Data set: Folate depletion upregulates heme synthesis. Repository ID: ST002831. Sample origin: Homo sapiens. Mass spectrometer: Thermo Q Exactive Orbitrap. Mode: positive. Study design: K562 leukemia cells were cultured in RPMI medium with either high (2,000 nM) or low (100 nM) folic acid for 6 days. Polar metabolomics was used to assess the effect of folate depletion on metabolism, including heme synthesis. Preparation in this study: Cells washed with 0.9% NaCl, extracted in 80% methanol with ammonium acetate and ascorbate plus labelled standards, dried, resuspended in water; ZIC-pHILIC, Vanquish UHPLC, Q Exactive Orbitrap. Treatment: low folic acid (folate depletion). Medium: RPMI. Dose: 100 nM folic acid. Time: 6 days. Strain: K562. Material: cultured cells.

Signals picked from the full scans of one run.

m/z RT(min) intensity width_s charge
89.107 11.69 1.2e5 22 -
175.119 11.69 1.1e5 20 -
143.082 11.69 1.0e5 37 -
234.077 11.73 5.7e5 20 -
238.038 11.73 5.0e5 13 -
168.990 11.73 2.4e5 13 -
72.081 11.73 2.1e5 28 -
150.979 11.73 1.5e5 13 -
250.051 11.73 1.2e5 17 -
382.036 11.73 1.1e5 15 -
203.150 11.77 5.4e5 20 1
494.108 11.77 5.3e5 13 1
129.139 11.77 2.9e5 22 -
657.125 11.77 2.5e5 15 -
275.567 11.77 1.3e5 13 -
613.107 11.77 1.1e5 11 -
277.103 11.80 5.2e5 13 1
484.117 11.80 4.2e5 13 -
231.044 11.80 3.2e5 13 -
651.111 11.80 2.2e5 11 1
226.180 11.80 2.0e5 415 -
259.092 11.80 1.7e5 13 -
590.090 11.80 1.1e5 13 -
298.570 11.80 1.1e5 11 -
308.082 11.84 1.3e6 15 2
285.072 11.84 6.1e5 13 1
180.087 11.84 5.8e5 63 1
344.181 11.84 1.2e5 15 -
332.081 11.84 1.1e5 15 -
360.054 11.84 1.0e5 26 -
219.098 11.88 2.2e5 26 -
545.137 11.88 1.7e5 17 -
195.025 11.88 1.7e5 13 -
234.185 11.88 1.3e5 465 -
263.087 11.91 1.2e6 13 1
245.077 11.91 7.3e5 13 1
331.077 11.91 6.7e5 20 -
249.072 11.91 4.6e5 15 -
259.021 11.91 1.4e5 15 -
171.040 11.91 1.3e5 13 -
